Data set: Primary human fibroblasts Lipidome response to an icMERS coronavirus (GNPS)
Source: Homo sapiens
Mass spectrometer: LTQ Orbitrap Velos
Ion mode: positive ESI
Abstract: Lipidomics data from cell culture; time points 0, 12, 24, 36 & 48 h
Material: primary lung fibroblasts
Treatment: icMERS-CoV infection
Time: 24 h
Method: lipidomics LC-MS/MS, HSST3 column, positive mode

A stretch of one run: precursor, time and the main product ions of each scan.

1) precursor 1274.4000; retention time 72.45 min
324.363; 22
325.365; 14
352.393; 23
353.396; 18
618.692; 11
619.696; 24
620.703; 12
636.702; 522
637.706; 1000
638.709; 500

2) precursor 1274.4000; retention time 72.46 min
619.800; 13
636.853; 507
637.827; 1000
638.782; 494
639.655; 18

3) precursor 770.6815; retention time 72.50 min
369.373; 214
558.718; 41
629.771; 81
636.886; 35
637.854; 347
638.837; 1000
639.858; 846
752.017; 122
752.925; 228
753.847; 111

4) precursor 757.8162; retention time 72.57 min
281.050; 209
503.215; 196
505.541; 120
547.770; 128
561.742; 99
589.728; 103
603.771; 117
631.721; 105
673.852; 116
739.858; 1000

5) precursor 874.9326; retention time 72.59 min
575.626; 67
577.667; 43
601.637; 70
800.961; 53
822.041; 122
839.264; 62
840.051; 1000
856.284; 32
857.056; 245
858.072; 329

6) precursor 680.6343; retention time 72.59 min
282.316; 261
338.378; 355
339.381; 312
344.354; 170
356.389; 527
357.392; 638
366.409; 234
492.550; 1000
520.581; 615
590.660; 476

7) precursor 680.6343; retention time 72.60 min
339.389; 258
356.383; 421
357.403; 294
520.666; 676
590.744; 1000
620.736; 179
622.589; 195
662.059; 223
662.746; 882
663.726; 556

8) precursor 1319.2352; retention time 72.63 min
681.859; 271
708.775; 485
709.875; 412
736.968; 480
737.709; 622
1219.647; 532
1246.349; 318
1274.515; 245
1288.520; 251
1302.499; 1000

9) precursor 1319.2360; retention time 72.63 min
680.838; 751
708.817; 850
726.923; 248
736.879; 1000
950.892; 248
959.137; 486
1259.983; 306
1283.325; 455
1301.674; 869
1303.534; 273

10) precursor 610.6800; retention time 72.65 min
591.928; 366
592.919; 33
610.671; 1000

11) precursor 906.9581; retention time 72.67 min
551.738; 50
577.637; 109
579.635; 102
605.673; 1000
606.747; 83
607.687; 396
633.733; 229
635.737; 39
888.932; 114
889.952; 103

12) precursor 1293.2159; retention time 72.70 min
666.844; 213
680.622; 152
924.664; 255
1042.003; 242
1095.522; 134
1110.048; 130
1233.673; 115
1257.449; 106
1275.515; 1000
1276.541; 259

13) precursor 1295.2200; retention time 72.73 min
712.795; 178
736.758; 129
1041.015; 281
1042.037; 138
1042.875; 523
1082.059; 128
1111.120; 251
1237.591; 150
1259.460; 137
1277.386; 1000

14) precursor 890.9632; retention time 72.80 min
589.714; 46
591.707; 103
603.589; 64
605.693; 51
838.114; 142
855.297; 79
856.043; 510
858.975; 61
872.983; 574
874.012; 1000

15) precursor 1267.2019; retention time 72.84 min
638.707; 127
681.848; 303
1076.253; 158
1180.255; 257
1190.109; 119
1208.084; 336
1250.364; 1000
1251.186; 109
1260.129; 150
1262.332; 164

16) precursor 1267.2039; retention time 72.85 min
638.623; 200
640.711; 144
680.778; 184
692.704; 154
1107.250; 149
1207.334; 174
1231.580; 243
1232.299; 151
1249.439; 1000
1250.266; 186

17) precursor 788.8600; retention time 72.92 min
97.101; 22
109.101; 26
111.117; 17
123.117; 23
151.148; 20
184.073; 1000
185.077; 26
284.295; 17
771.832; 42
788.856; 420

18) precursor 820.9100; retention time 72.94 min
507.570; 140
535.601; 144
562.630; 141
563.633; 392
564.636; 176
591.664; 144
592.668; 71
801.900; 225
802.903; 177
820.914; 1000

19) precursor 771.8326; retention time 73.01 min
369.342; 557
504.672; 121
518.758; 190
576.864; 115
717.026; 119
744.966; 273
746.046; 140
753.980; 203
754.940; 1000
755.811; 366

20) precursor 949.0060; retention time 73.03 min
563.641; 186
647.745; 1000
649.743; 796
661.778; 263
663.862; 166
675.788; 737
677.772; 413
689.894; 164
931.238; 165
932.082; 209

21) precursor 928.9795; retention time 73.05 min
628.776; 38
870.048; 52
872.048; 56
874.047; 47
894.017; 125
895.092; 164
897.879; 60
902.197; 38
911.999; 811
913.073; 1000

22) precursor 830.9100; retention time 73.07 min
689.757; 79
732.961; 228
770.963; 72
772.913; 76
774.925; 100
788.966; 93
794.950; 71
796.090; 397
813.006; 1000
814.013; 775

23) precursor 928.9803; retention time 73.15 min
627.813; 85
869.104; 67
871.056; 68
872.877; 170
893.175; 81
894.127; 203
897.273; 67
910.208; 50
911.136; 915
912.099; 1000

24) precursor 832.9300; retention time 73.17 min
355.220; 105
520.817; 88
576.831; 139
590.933; 64
734.943; 39
772.927; 49
797.018; 48
798.023; 116
815.038; 753
816.046; 1000

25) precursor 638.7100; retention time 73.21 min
619.968; 1000
620.889; 107

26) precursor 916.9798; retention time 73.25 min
592.749; 19
824.107; 17
843.136; 35
864.077; 124
881.209; 61
882.068; 1000
883.043; 23
898.194; 21
899.111; 183
900.076; 278

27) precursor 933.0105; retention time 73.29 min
577.704; 165
605.586; 250
631.678; 102
633.784; 154
659.709; 183
687.683; 79
880.081; 194
898.044; 771
915.037; 498
916.078; 1000

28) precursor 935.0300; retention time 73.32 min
605.747; 24
633.697; 31
635.731; 32
661.748; 45
663.776; 21
879.967; 36
899.090; 93
900.089; 108
917.093; 1000
918.028; 82

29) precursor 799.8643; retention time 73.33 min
547.654; 137
561.713; 115
589.717; 106
603.841; 120
631.828; 101
667.860; 98
715.932; 133
729.937; 106
781.946; 1000
782.784; 99

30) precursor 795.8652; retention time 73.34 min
123.117; 14
132.138; 148
352.393; 17
646.720; 15
664.733; 1000
795.854; 104

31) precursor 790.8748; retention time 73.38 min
356.433; 45
534.752; 149
535.825; 30
592.852; 119
605.598; 116
730.677; 50
771.984; 48
773.036; 576
773.966; 1000
774.732; 36

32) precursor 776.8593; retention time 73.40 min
268.308; 17
272.284; 85
282.332; 16
296.303; 34
300.324; 237
301.313; 18
409.285; 21
758.935; 325
759.914; 1000
760.722; 40

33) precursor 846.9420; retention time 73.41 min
296.332; 116
352.395; 56
534.599; 312
535.602; 119
590.662; 544
591.665; 236
594.656; 53
828.929; 198
829.932; 124
846.939; 1000

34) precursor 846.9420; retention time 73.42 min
534.883; 281
535.835; 26
562.927; 45
576.932; 28
590.955; 611
591.958; 54
594.954; 34
829.291; 1000
830.268; 160

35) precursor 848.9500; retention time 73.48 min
534.599; 23
535.602; 55
536.606; 17
590.662; 35
591.665; 103
592.669; 41
829.932; 68
830.936; 39
847.397; 8
848.945; 1000

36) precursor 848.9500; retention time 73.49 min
534.891; 94
535.878; 152
590.972; 163
591.954; 376
830.318; 1000
831.273; 45

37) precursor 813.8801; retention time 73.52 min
531.664; 100
575.718; 93
603.677; 94
645.889; 105
673.881; 104
687.827; 98
715.879; 105
743.973; 113
757.919; 129
795.974; 1000

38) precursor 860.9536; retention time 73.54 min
576.735; 22
577.783; 20
608.408; 24
650.927; 49
803.036; 22
824.965; 24
826.090; 42
842.417; 116
843.319; 446
844.047; 1000

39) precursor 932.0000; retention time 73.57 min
95.085; 737
97.101; 734
106.902; 468
109.101; 806
111.117; 601
123.116; 617
217.123; 956
299.298; 421
356.389; 1000
913.991; 870

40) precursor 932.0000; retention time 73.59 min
632.787; 27
845.009; 16
857.979; 16
871.364; 16
879.005; 30
897.031; 312
898.035; 23
899.950; 19
914.082; 271
915.083; 1000

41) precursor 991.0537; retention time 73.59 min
109.102; 732
115.076; 1000
123.118; 613
177.164; 750
204.103; 612
387.100; 548
413.928; 581
420.273; 591
846.853; 550
853.220; 556

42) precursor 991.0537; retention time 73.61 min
579.614; 488
605.614; 190
689.843; 728
691.471; 958
716.916; 222
717.900; 656
719.924; 245
956.161; 197
973.105; 1000
974.040; 629

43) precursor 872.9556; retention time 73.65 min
184.124; 80
575.759; 60
775.037; 189
815.130; 106
817.167; 76
831.065; 77
838.072; 343
840.927; 80
855.034; 1000
856.066; 976

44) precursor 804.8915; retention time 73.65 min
184.073; 156
272.294; 19
282.316; 43
296.331; 65
300.326; 340
328.357; 18
338.377; 13
356.387; 25
786.880; 32
804.891; 1000

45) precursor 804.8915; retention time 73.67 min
184.067; 94
296.308; 82
300.328; 751
437.497; 146
744.770; 82
746.870; 76
759.043; 79
772.976; 72
786.966; 1000
787.919; 501

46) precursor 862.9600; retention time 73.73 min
356.391; 50
372.420; 34
591.781; 23
774.933; 28
802.719; 30
827.890; 23
843.970; 136
845.095; 445
846.005; 1000
846.964; 28

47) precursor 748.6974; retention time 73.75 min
184.073; 1000
185.078; 33
205.982; 25
268.299; 30
300.326; 35
356.389; 34
385.273; 35
576.646; 51
702.739; 25
730.815; 46

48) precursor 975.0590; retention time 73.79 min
900.130; 43
912.166; 42
916.168; 39
922.103; 231
939.123; 83
940.140; 898
943.042; 37
956.180; 44
957.147; 376
958.145; 1000

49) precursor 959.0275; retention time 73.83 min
631.803; 11
866.186; 12
885.180; 29
899.089; 10
906.137; 114
924.101; 1000
925.252; 23
940.355; 29
941.183; 137
942.144; 321

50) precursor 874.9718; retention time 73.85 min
562.793; 79
575.645; 77
577.654; 44
590.756; 93
601.649; 37
618.825; 61
840.115; 64
857.059; 619
858.064; 1000

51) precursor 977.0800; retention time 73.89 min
675.882; 13
677.785; 13
703.810; 14
921.971; 46
924.179; 23
941.076; 105
942.200; 145
958.364; 60
959.234; 1000
960.149; 100

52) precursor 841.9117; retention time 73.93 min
603.803; 86
631.823; 89
645.812; 98
687.769; 105
701.803; 93
715.931; 96
729.954; 90
758.026; 89
823.954; 1000
824.876; 102

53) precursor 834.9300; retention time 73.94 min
97.101; 76
133.086; 59
184.073; 1000
268.302; 226
300.331; 79
338.378; 171
356.389; 127
381.210; 51
608.689; 55
816.941; 81

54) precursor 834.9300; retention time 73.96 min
183.965; 79
356.403; 304
357.256; 141
534.677; 75
535.713; 77
635.586; 78
774.702; 200
816.411; 142
817.016; 983
818.009; 1000

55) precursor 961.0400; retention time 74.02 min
605.651; 54
633.741; 38
661.709; 49
908.115; 106
926.071; 1000
926.975; 28
942.441; 39
943.500; 362
944.156; 883
945.186; 25

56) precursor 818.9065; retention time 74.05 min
300.351; 29
562.813; 61
590.839; 28
773.090; 25
801.042; 335
802.019; 1000

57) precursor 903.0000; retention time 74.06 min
300.350; 27
603.690; 200
605.644; 30
650.902; 60
843.034; 41
845.066; 32
868.147; 52
884.286; 107
885.261; 513
886.081; 1000

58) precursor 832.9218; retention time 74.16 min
324.673; 45
355.353; 49
356.411; 72
552.742; 36
577.604; 38
787.382; 44
797.768; 73
798.572; 42
815.110; 534
816.105; 1000

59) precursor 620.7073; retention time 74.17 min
620.267; 219
620.923; 1000

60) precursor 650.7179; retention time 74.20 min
300.334; 20
328.385; 1000
329.161; 28
338.419; 25
356.418; 285
370.449; 43
412.508; 46
562.732; 14
632.757; 38
633.740; 17

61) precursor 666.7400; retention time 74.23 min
648.015; 1000
649.029; 67

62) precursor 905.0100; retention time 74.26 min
577.675; 48
603.745; 56
604.809; 39
605.700; 102
631.733; 21
849.120; 19
870.100; 21
886.143; 66
887.307; 399
888.115; 1000

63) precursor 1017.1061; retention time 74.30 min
189.092; 489
204.933; 325
217.122; 1000
225.216; 338
342.993; 354
371.326; 355
374.133; 340
863.530; 372
963.994; 323
999.117; 708

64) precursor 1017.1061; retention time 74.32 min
689.240; 101
717.763; 172
941.308; 90
957.203; 99
962.297; 88
964.127; 130
981.191; 145
982.297; 403
999.295; 1000
1000.228; 719

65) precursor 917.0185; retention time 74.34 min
819.063; 41
857.145; 70
859.126; 29
864.148; 34
881.065; 38
882.211; 242
898.449; 90
899.188; 611
900.134; 1000
901.052; 27

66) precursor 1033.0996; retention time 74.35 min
106.901; 359
107.085; 408
115.076; 1000
120.078; 342
123.117; 580
320.967; 345
331.095; 332
600.513; 336
602.632; 342
969.276; 406

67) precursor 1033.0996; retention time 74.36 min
963.298; 126
968.177; 264
973.106; 151
980.235; 183
983.991; 160
998.199; 422
1000.001; 630
1000.862; 133
1015.199; 1000
1016.170; 478

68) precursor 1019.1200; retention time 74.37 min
111.118; 557
123.116; 635
396.203; 567
523.140; 564
571.167; 685
631.096; 594
717.678; 1000
719.690; 975
981.263; 567
992.074; 563

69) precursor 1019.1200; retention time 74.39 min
605.741; 502
689.778; 66
717.859; 517
719.920; 437
745.788; 105
964.088; 90
983.251; 73
984.278; 98
1001.188; 1000
1002.157; 130

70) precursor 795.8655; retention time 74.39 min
132.138; 148
352.394; 135
356.389; 17
646.723; 66
664.733; 1000
795.855; 44

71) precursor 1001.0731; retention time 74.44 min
184.073; 1000
265.743; 391
326.176; 498
342.115; 417
412.101; 378
452.904; 390
765.116; 386
766.462; 365
886.140; 377
976.509; 415

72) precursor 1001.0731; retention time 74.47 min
618.824; 30
927.231; 87
941.168; 56
943.286; 36
948.228; 69
959.139; 28
965.317; 92
966.224; 1000
983.176; 481
984.142; 455

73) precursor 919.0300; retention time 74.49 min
563.913; 59
619.797; 55
667.498; 55
842.285; 72
858.941; 109
861.152; 71
883.374; 107
884.255; 163
901.140; 716
902.081; 1000

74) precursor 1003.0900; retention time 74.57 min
751.240; 38
914.418; 49
929.113; 74
943.064; 76
946.300; 45
950.254; 75
968.187; 688
985.090; 432
986.139; 1000
987.408; 36

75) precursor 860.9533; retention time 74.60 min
356.395; 41
800.900; 20
815.059; 11
825.294; 23
829.105; 11
842.384; 27
843.156; 183
844.073; 1000
845.030; 13

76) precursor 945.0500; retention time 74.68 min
370.438; 24
885.013; 24
887.092; 35
909.251; 20
910.089; 51
925.460; 19
926.494; 74
927.293; 484
928.098; 1000
928.857; 20

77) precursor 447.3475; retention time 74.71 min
85.086; 106
99.048; 108
141.065; 607
149.071; 40
287.836; 26
289.104; 1000
289.773; 24
307.169; 317
429.280; 39
431.202; 42

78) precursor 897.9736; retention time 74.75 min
519.681; 89
575.826; 79
631.791; 78
673.940; 98
757.957; 80
771.997; 91
842.055; 144
871.090; 133
880.086; 1000
881.017; 155

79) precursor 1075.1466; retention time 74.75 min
94.050; 400
95.086; 407
97.065; 515
115.076; 1000
122.085; 363
235.151; 386
375.455; 435
672.712; 410
795.212; 378
918.672; 418

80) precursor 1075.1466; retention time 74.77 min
998.014; 267
1012.095; 174
1015.193; 123
1019.025; 148
1022.302; 217
1028.049; 1000
1040.310; 185
1056.692; 149
1057.358; 642
1058.199; 265

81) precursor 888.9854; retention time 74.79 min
300.302; 66
604.789; 61
829.067; 181
830.883; 49
853.515; 54
855.185; 61
856.915; 58
860.497; 47
871.013; 446
872.017; 1000

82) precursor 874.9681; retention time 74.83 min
562.811; 63
575.671; 36
590.729; 42
618.806; 53
814.979; 45
829.155; 33
840.057; 37
857.080; 509
858.068; 1000
866.563; 34

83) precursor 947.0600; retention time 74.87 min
356.389; 26
607.469; 21
884.124; 21
886.976; 32
911.051; 24
912.195; 31
928.430; 110
929.290; 386
930.159; 1000
931.222; 20

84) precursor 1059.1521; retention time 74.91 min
985.071; 102
997.248; 93
999.249; 96
1000.195; 120
1006.345; 267
1014.186; 84
1024.396; 531
1025.286; 84
1041.280; 827
1042.243; 1000

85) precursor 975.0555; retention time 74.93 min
789.286; 15
881.975; 15
912.032; 13
915.139; 18
915.920; 10
940.099; 51
957.081; 99
958.156; 1000
959.233; 20

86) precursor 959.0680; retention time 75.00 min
861.148; 41
884.650; 30
899.033; 90
899.903; 30
901.079; 36
923.093; 54
924.118; 197
940.201; 105
941.248; 541
942.150; 1000

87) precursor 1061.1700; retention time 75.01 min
106.024; 624
114.084; 572
161.139; 655
286.989; 577
342.996; 546
423.337; 658
424.930; 610
903.227; 668
964.085; 574
1005.889; 1000

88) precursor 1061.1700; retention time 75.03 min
841.966; 20
961.638; 23
1001.278; 44
1006.123; 91
1008.314; 27
1025.309; 88
1026.338; 82
1043.259; 1000
1044.194; 166
1059.141; 24

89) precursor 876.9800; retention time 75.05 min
563.933; 89
575.669; 98
577.640; 655
603.780; 271
817.137; 75
818.902; 110
842.167; 124
858.196; 285
859.175; 876
860.051; 1000

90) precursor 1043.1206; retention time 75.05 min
113.094; 470
163.213; 559
184.075; 1000
251.930; 455
341.339; 557
558.509; 518
577.356; 545
629.482; 454
767.159; 591
1025.117; 722

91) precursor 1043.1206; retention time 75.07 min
687.845; 106
715.895; 67
969.279; 88
983.163; 54
990.290; 127
1008.272; 1000
1009.234; 37
1024.693; 75
1025.386; 381
1026.232; 410

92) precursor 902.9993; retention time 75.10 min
590.776; 174
591.861; 68
603.541; 64
646.839; 87
647.916; 40
884.519; 70
885.199; 461
886.141; 1000

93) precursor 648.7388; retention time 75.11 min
647.727; 276
648.359; 5
648.407; 5
648.452; 5
648.508; 8
648.553; 6
648.738; 1000
648.956; 6
649.004; 6
649.055; 5

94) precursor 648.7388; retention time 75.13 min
648.107; 360
648.934; 1000

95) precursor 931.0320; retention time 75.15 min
324.363; 36
352.394; 74
618.692; 405
619.695; 78
622.687; 36
646.723; 191
647.727; 36
913.020; 206
914.023; 79
931.031; 1000

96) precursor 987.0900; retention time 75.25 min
659.842; 30
926.373; 30
927.283; 72
951.159; 77
952.182; 97
955.324; 27
968.379; 105
969.276; 355
970.209; 1000
971.073; 31

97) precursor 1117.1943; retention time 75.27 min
787.821; 299
864.477; 306
977.124; 338
1033.286; 234
1057.967; 270
1061.270; 400
1075.144; 340
1078.363; 320
1099.054; 1000
1100.036; 409

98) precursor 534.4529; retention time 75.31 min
458.408; 45
473.771; 47
474.526; 121
475.523; 65
476.380; 110
491.542; 55
498.662; 142
499.597; 98
516.501; 1000
517.490; 325

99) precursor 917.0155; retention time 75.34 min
576.636; 23
840.744; 22
856.992; 55
858.957; 41
871.235; 26
881.953; 68
882.656; 21
899.002; 446
900.110; 1000
901.060; 24

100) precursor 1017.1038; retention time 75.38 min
687.171; 10
716.986; 14
957.078; 18
964.180; 28
981.089; 11
982.370; 33
987.113; 12
999.103; 95
1000.231; 1000
